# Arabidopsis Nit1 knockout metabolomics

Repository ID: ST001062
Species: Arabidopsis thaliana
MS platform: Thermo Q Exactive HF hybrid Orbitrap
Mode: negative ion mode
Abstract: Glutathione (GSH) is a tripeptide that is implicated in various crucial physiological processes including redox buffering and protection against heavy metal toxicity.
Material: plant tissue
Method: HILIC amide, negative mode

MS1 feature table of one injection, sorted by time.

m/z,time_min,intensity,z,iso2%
165.999,1.32,5.3e5,-,-
152.034,1.32,5.1e5,-,-
199.804,1.32,4.6e5,-,-
181.013,1.32,3.5e5,-,-
371.969,1.32,3.1e5,-,-
131.070,1.32,2.9e5,-,-
126.952,1.33,1.4e6,-,-
225.113,1.33,7.0e5,1,-
279.993,1.33,3.6e5,-,-
191.001,1.33,2.9e5,-,-
226.978,1.33,2.6e5,-,-
224.803,1.33,2.6e5,-,-
165.018,1.34,3.8e6,1,-
444.079,1.34,2.0e6,1,-
508.995,1.34,1.0e6,1,-
193.014,1.34,5.4e5,-,-
198.113,1.34,5.2e5,-,-
281.067,1.34,4.4e5,-,-
321.062,1.34,4.2e5,1,-
134.894,1.34,2.8e5,-,-
363.072,1.34,2.5e5,-,-
334.093,1.35,4.0e6,-,-
397.089,1.35,2.6e6,1,-
113.995,1.35,5.7e5,-,-
198.055,1.35,3.4e5,-,-
289.020,1.35,2.5e5,-,-
285.019,1.35,3.8e6,-,-
315.029,1.35,3.4e6,-,-
138.055,1.35,2.7e6,-,-
88.969,1.35,1.9e6,-,-
279.091,1.35,1.6e6,-,-
173.081,1.35,1.0e6,-,-
182.045,1.35,5.7e5,-,-
139.006,1.35,3.5e5,-,-
341.179,1.35,3.1e5,-,-
82.953,1.36,3.4e6,-,-
283.982,1.36,2.5e6,-,-
177.040,1.36,1.4e6,-,-
84.950,1.36,1.4e6,-,-
72.992,1.36,1.1e6,-,-
152.995,1.36,6.7e5,-,-
154.998,1.36,5.0e5,-,-
128.009,1.36,4.7e5,-,-
159.065,1.36,4.5e5,-,-
244.061,1.37,3.6e6,1,-
115.002,1.37,3.5e6,1,-
389.124,1.37,3.3e6,1,-
207.012,1.37,3.1e6,-,-
117.018,1.37,2.9e6,-,-
304.083,1.37,2.6e6,1,-
99.007,1.37,2.5e6,-,-
340.059,1.37,2.2e6,-,-
288.999,1.37,1.2e6,-,-
419.135,1.37,1.1e6,1,-
145.013,1.37,1.1e6,-,-
111.008,1.37,9.9e5,-,-
116.049,1.37,8.0e5,-,-
327.932,1.37,6.9e5,-,-
112.987,1.37,6.7e5,-,-
342.056,1.37,6.5e5,-,-
339.996,1.37,5.5e5,-,-
185.027,1.37,5.3e5,-,-
253.047,1.37,5.0e5,-,-
71.012,1.37,5.0e5,-,-
157.013,1.37,4.9e5,-,-
246.025,1.37,4.9e5,-,-
89.023,1.37,4.1e5,-,-
84.008,1.37,3.9e5,-,-
313.057,1.37,3.7e5,-,-
85.028,1.37,3.2e5,-,-
191.019,1.37,3.0e5,-,-
217.061,1.37,2.7e5,-,-
156.029,1.37,2.7e5,-,-
367.078,1.38,2.2e6,1,-
95.024,1.38,1.8e6,-,-
429.104,1.38,1.6e6,-,-
446.094,1.38,9.6e5,-,-
383.099,1.38,8.5e5,-,-
172.097,1.38,6.2e5,-,-
281.139,1.38,4.2e5,-,-
210.008,1.38,3.8e5,-,-
418.076,1.38,3.6e5,-,-
223.024,1.38,2.5e5,-,-
207.051,1.38,1.7e6,1,4
274.984,1.38,1.0e6,-,-
144.029,1.38,7.2e5,1,-
621.438,1.38,6.0e5,-,-
213.983,1.38,5.8e5,-,-
143.034,1.38,5.0e5,-,-
187.860,1.38,4.9e5,-,-
325.981,1.38,4.5e5,-,-
251.041,1.38,3.3e5,-,-
197.022,1.38,3.1e5,-,-
275.039,1.38,3.0e5,-,-
195.066,1.38,2.9e5,-,-
189.857,1.38,2.6e5,-,-
254.067,1.38,2.5e5,-,-
205.035,1.39,3.1e6,1,-
128.982,1.39,2.8e6,1,-
245.030,1.39,2.0e6,1,-
257.067,1.39,1.2e6,1,-
308.026,1.39,9.5e5,-,-
371.060,1.39,6.8e5,-,-
204.051,1.39,4.8e5,-,-
359.023,1.39,3.4e5,-,-
146.938,1.39,3.3e5,-,-
308.062,1.40,1.2e6,-,-
281.043,1.40,7.5e5,-,-
359.060,1.40,4.1e5,-,-
190.061,1.40,3.9e5,-,-
283.040,1.40,2.5e5,-,-
654.169,1.41,5.0e5,1,11
161.045,1.42,7.6e5,1,-
65.686,1.42,4.3e5,-,-
61.987,1.42,4.3e6,-,-
320.062,1.42,1.4e6,1,3
743.488,1.42,1.1e6,1,-
231.931,1.42,7.9e5,-,-
418.099,1.42,5.4e5,1,-
745.503,1.42,5.2e5,1,-
295.082,1.42,4.2e5,1,-
741.473,1.43,1.4e6,1,-
101.023,1.43,1.2e6,1,-
73.028,1.43,5.0e5,-,-
391.080,1.43,4.0e5,1,29
281.007,1.43,3.7e5,-,-
401.109,1.43,3.3e5,1,-
293.043,1.44,1.6e6,1,32
98.023,1.44,1.2e6,1,-
197.045,1.44,4.3e5,1,-
126.904,1.45,6.2e5,-,-
99.007,1.45,4.8e5,1,-
165.022,1.45,4.7e5,1,-
231.014,1.45,4.5e5,1,-
117.054,1.45,4.2e5,-,-
61.987,1.45,3.4e6,-,-
113.023,1.45,3.8e5,-,-
142.998,1.46,1.7e6,1,-
173.008,1.46,1.6e6,1,1
116.927,1.46,6.3e5,-,-
112.987,1.46,3.2e5,-,-
277.123,1.47,1.9e6,1,4
239.031,1.47,1.7e6,1,2
313.100,1.47,1.0e6,1,34
340.118,1.47,8.2e5,1,4
99.008,1.47,4.8e5,-,-
98.024,1.47,4.6e5,-,-
302.027,1.47,4.2e5,1,-
251.992,1.47,2.9e5,-,-
113.023,1.48,1.1e6,1,-
100.932,1.49,3.0e6,-,-
144.922,1.49,8.5e5,-,-
115.920,1.49,7.9e5,-,-
101.933,1.49,3.5e5,-,-
138.055,1.49,3.4e5,1,-
134.894,1.49,3.3e5,-,-
329.052,1.49,2.8e5,1,-
117.055,1.50,3.6e6,1,-
61.987,1.50,3.2e6,-,-
111.044,1.50,2.9e6,1,-
157.050,1.50,6.4e5,1,-
126.952,1.52,3.2e5,-,-
178.036,1.53,2.4e6,1,9
137.023,1.54,1.6e6,1,-
91.002,1.54,1.6e6,-,-
99.044,1.54,6.1e5,1,-
173.081,1.54,4.7e5,1,-
144.044,1.55,7.4e5,-,-
143.034,1.55,6.7e5,1,-
83.024,1.55,3.3e5,-,-
210.008,1.56,3.6e5,-,-
114.018,1.56,2.7e5,-,-
61.987,1.57,3.3e6,-,-
145.050,1.57,1.2e6,1,-
173.020,1.57,9.0e5,1,-
82.953,1.57,8.9e5,-,-
139.050,1.57,2.5e5,-,-
221.045,1.58,3.6e5,1,-
161.045,1.59,9.5e5,1,-
197.022,1.59,3.3e5,-,-
99.008,1.59,2.8e5,-,-
61.987,1.60,3.4e6,-,-
151.039,1.60,6.1e5,1,-
72.992,1.61,5.6e5,-,-
164.020,1.61,5.4e5,-,-
100.003,1.61,4.0e5,-,-
83.024,1.63,8.8e5,-,-
205.035,1.63,6.2e5,1,-
315.030,1.63,3.0e5,-,-
184.061,1.63,2.6e6,1,-
226.003,1.63,4.5e5,1,16
133.013,1.63,3.0e5,-,-
85.028,1.63,2.5e5,-,-
82.953,1.64,1.9e6,-,-
84.950,1.64,7.4e5,-,-
235.997,1.64,5.7e5,1,34
186.113,1.64,5.7e5,1,-
132.867,1.65,2.1e6,-,-
134.864,1.65,1.9e6,-,-
71.013,1.65,1.0e6,1,-
180.923,1.67,6.9e5,-,-
103.039,1.67,3.8e6,1,-
61.987,1.67,3.0e6,-,-
136.862,1.67,2.3e6,-,-
232.764,1.67,7.7e5,-,-
169.833,1.67,7.6e5,-,-
98.906,1.67,7.4e5,-,-
234.761,1.67,4.8e5,-,-
182.921,1.67,4.4e5,-,-
155.873,1.67,4.3e5,-,-
230.766,1.67,4.0e5,-,-
171.831,1.67,3.9e5,-,-
73.028,1.67,3.9e5,-,-
124.039,1.67,3.5e5,1,-
108.934,1.67,3.4e5,-,-
138.859,1.67,3.1e5,-,-
123.901,1.67,2.8e5,-,-
100.904,1.67,2.6e5,-,-
157.871,1.67,2.6e5,-,-
159.065,1.68,1.4e6,1,-
167.836,1.68,6.8e5,-,-
61.987,1.69,3.5e6,-,-
175.024,1.69,1.5e6,1,-
155.034,1.69,4.1e5,1,-
196.025,1.70,1.5e6,1,-
267.028,1.70,6.0e5,1,34
137.035,1.71,9.3e5,1,-
211.987,1.71,3.1e5,-,-
152.034,1.71,2.9e5,1,-
61.987,1.73,4.1e6,-,-
207.051,1.73,1.6e6,1,2
197.022,1.73,4.1e5,-,-
100.932,1.75,2.1e6,-,-
171.011,1.75,4.3e5,-,-
99.008,1.75,3.8e5,-,-
101.932,1.75,2.6e5,-,-
187.061,1.75,2.5e5,-,-
320.078,1.75,5.7e5,1,-
260.056,1.75,3.1e5,1,-
179.055,1.76,2.6e5,-,-
103.039,1.77,1.6e6,1,-
197.807,1.78,8.1e5,-,-
195.810,1.78,6.6e5,-,-
389.124,1.78,5.0e5,1,-
199.804,1.78,4.0e5,-,-
297.138,1.78,2.9e5,1,-
296.065,1.78,2.6e5,-,-
306.094,1.78,2.6e5,1,-
279.051,1.78,2.6e5,1,-
323.135,1.79,7.6e5,1,-
111.044,1.79,2.8e5,1,-
61.987,1.80,3.5e6,-,-
313.107,1.80,3.2e5,1,32
101.933,1.80,2.6e5,-,-
171.065,1.81,3.9e5,-,-
203.001,1.81,3.7e5,1,-
111.008,1.82,4.1e5,-,-
161.045,1.83,8.1e5,1,-
141.018,1.83,3.3e5,1,-
237.061,1.84,2.1e6,1,3
227.032,1.84,1.8e6,1,31
223.036,1.84,1.5e6,1,-
159.029,1.84,1.2e6,1,-
191.055,1.84,1.2e6,1,-
208.985,1.84,7.8e5,-,-
99.008,1.84,6.1e5,-,-
142.998,1.84,3.8e5,1,-
128.958,1.84,3.0e5,-,-
162.838,1.85,4.4e5,-,-
255.822,1.85,3.6e5,-,-
160.841,1.86,4.6e5,-,-
257.819,1.88,3.4e5,-,-
132.867,1.88,1.2e6,-,-
99.008,1.89,4.9e5,-,-
111.008,1.89,4.6e5,-,-
166.050,1.89,4.0e5,1,-
110.975,1.90,1.7e6,-,-
183.006,1.91,2.7e6,1,33
165.018,1.91,6.9e5,1,-
147.029,1.92,3.1e6,1,1
299.090,1.92,3.2e5,1,27
193.035,1.92,2.9e6,1,2
591.173,1.92,3.1e5,1,-
132.867,1.93,1.5e6,-,-
415.198,1.93,6.6e5,1,-
187.860,1.93,5.7e5,-,-
189.857,1.93,4.1e5,-,-
309.119,1.94,1.7e6,1,2
216.877,1.94,3.8e5,-,-
214.880,1.95,1.3e6,-,-
91.002,1.96,1.5e6,-,-
388.074,1.97,2.8e5,-,-
223.872,1.97,3.1e5,-,-
162.939,1.98,2.2e6,-,-
326.109,1.98,1.9e6,1,2
210.025,1.98,1.6e6,1,-
294.047,1.98,5.2e5,1,-
248.922,1.98,4.8e5,-,-
444.078,1.98,2.6e5,-,-
364.115,1.99,2.0e6,1,4
301.119,1.99,1.1e6,1,-
134.894,1.99,4.3e5,-,-
460.074,1.99,3.9e5,-,-
221.874,2.00,4.8e5,-,-
852.258,2.01,1.7e6,1,-
236.005,2.01,9.0e5,-,-
279.051,2.02,2.8e5,-,-
61.978,2.03,3.6e6,-,-
61.985,2.03,2.7e6,-,-
61.984,2.03,1.3e6,-,-
61.996,2.04,4.0e6,-,-
61.978,2.04,3.9e6,-,-
145.050,2.04,6.9e5,-,-
463.146,2.06,2.3e6,1,-
360.094,2.06,9.9e5,1,-
155.873,2.07,3.0e5,-,-
151.006,2.07,4.1e5,-,-
61.726,2.09,2.5e5,-,-
362.073,2.11,5.8e5,-,-
464.177,2.11,2.6e5,-,-
431.175,2.13,4.7e5,-,-
62.586,2.13,4.7e5,-,-
306.010,2.13,2.8e5,-,-
415.100,2.14,4.0e6,1,-
128.034,2.14,1.7e6,-,-
239.092,2.14,5.8e5,-,-
446.130,2.14,4.4e5,-,-
579.147,2.14,3.5e5,-,-
430.172,2.16,1.4e6,-,-
147.029,2.17,1.9e6,-,-
431.192,2.17,1.9e6,-,-
112.045,2.18,1.1e6,-,-
164.937,2.18,3.2e5,-,-
112.297,2.18,2.5e5,-,-
61.396,2.20,9.4e5,-,-
329.088,2.20,7.3e5,-,-
112.048,2.21,4.0e5,-,-
89.023,2.21,2.9e5,-,-
248.893,2.21,3.6e6,-,-
159.886,2.21,3.3e6,-,-
161.884,2.21,1.9e6,-,-
250.892,2.21,1.5e6,-,-
359.078,2.21,1.2e6,-,-
163.881,2.21,4.9e5,-,-
383.073,2.21,4.0e5,-,-
587.246,2.21,3.0e5,-,-
448.353,2.21,2.7e5,-,-
87.007,2.22,2.5e6,-,-
188.903,2.22,2.0e6,-,-
100.932,2.23,6.3e5,-,-
84.008,2.24,1.4e6,-,-
61.396,2.24,8.0e5,-,-
61.580,2.25,5.5e5,-,-
420.151,2.27,2.5e6,1,-
237.036,2.27,2.4e6,-,-
410.167,2.27,8.3e5,-,-
254.015,2.27,5.3e5,-,-
61.580,2.28,7.9e5,-,-
449.113,2.29,5.2e5,-,-
126.019,2.29,3.1e5,-,-
61.398,2.30,1.1e6,-,-
62.585,2.30,1.1e6,-,-
62.397,2.30,8.1e5,-,-
99.008,2.30,4.1e5,-,-
282.902,2.31,5.7e5,-,-
263.016,2.32,2.3e6,1,-
326.109,2.32,6.0e5,-,-
269.031,2.32,4.1e5,-,-
448.110,2.32,2.2e6,-,-
446.167,2.32,1.1e6,1,-
61.581,2.32,6.5e5,-,-
241.911,2.34,7.8e5,-,-
396.105,2.35,3.1e6,1,-
91.002,2.36,8.3e5,-,-
61.399,2.38,8.5e5,-,-
293.167,2.38,5.9e5,-,-
286.897,2.38,5.5e5,-,-
412.082,2.41,7.6e5,-,-
424.136,2.42,5.3e5,-,-
61.726,2.44,8.5e5,-,-
360.094,2.44,4.0e5,-,-
182.045,2.45,1.1e6,-,-
399.105,2.45,9.3e5,-,-
62.250,2.45,8.9e5,-,-
200.019,2.45,7.4e5,-,-
247.892,2.45,4.4e5,-,-
432.188,2.48,1.2e6,-,-
175.024,2.50,5.2e5,-,-
61.400,2.52,9.1e5,-,-
61.396,2.54,1.1e6,-,-
61.580,2.54,8.5e5,-,-
62.398,2.54,8.4e5,-,-
346.078,2.55,3.1e6,1,-
415.100,2.55,7.0e5,-,-
336.057,2.58,2.6e6,1,-
241.892,2.58,2.5e5,-,-
269.907,2.60,1.3e6,-,-
115.919,2.61,5.1e5,-,-
258.048,2.62,5.2e5,-,-
195.052,2.63,4.2e6,1,-
